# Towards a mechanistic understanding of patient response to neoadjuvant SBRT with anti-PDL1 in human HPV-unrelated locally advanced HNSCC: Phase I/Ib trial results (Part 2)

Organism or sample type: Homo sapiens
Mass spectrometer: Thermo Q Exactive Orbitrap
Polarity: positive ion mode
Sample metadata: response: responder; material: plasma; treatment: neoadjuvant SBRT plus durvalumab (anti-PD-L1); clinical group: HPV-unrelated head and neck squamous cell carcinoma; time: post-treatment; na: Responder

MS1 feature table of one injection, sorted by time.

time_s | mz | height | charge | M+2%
177 | 155.118 | 2.2e3 | - | -
177 | 798.595 | 2.2e3 | - | -
177 | 106.950 | 2.1e3 | - | -
177 | 153.045 | 2.0e3 | - | -
177 | 747.607 | 1.8e3 | - | -
177 | 137.096 | 1.6e3 | - | -
177 | 129.958 | 1.6e3 | - | -
177 | 139.087 | 1.6e3 | - | -
177 | 132.102 | 1.5e3 | - | -
177 | 767.541 | 1.3e3 | - | -
177 | 482.405 | 1.3e3 | - | -
177 | 354.336 | 3.2e3 | - | -
177 | 781.052 | 2.6e3 | - | -
177 | 209.153 | 2.2e3 | - | -
177 | 368.425 | 2.0e3 | - | -
177 | 439.301 | 1.9e3 | - | -
177 | 779.603 | 1.6e3 | - | -
177 | 182.962 | 1.2e3 | - | -
178 | 226.180 | 7.5e3 | - | -
178 | 112.021 | 2.9e3 | - | -
178 | 195.993 | 2.0e3 | - | -
178 | 333.334 | 1.5e3 | - | -
178 | 793.592 | 2.2e3 | - | -
178 | 771.607 | 1.9e3 | - | -
178 | 248.170 | 1.8e3 | - | -
178 | 818.566 | 1.7e3 | - | -
178 | 99.092 | 1.5e3 | - | -
178 | 839.635 | 1.5e3 | - | -
178 | 438.378 | 1.3e3 | - | -
179 | 161.082 | 1.2e4 | - | -
179 | 149.082 | 6.2e3 | - | -
179 | 160.074 | 4.5e3 | - | -
179 | 496.420 | 3.9e3 | - | -
179 | 200.093 | 3.5e3 | - | -
179 | 772.076 | 2.8e3 | - | -
179 | 147.066 | 2.7e3 | - | -
179 | 863.513 | 2.5e3 | - | -
179 | 820.582 | 2.1e3 | - | -
179 | 745.591 | 1.8e3 | - | -
180 | 841.527 | 2.0e3 | - | -
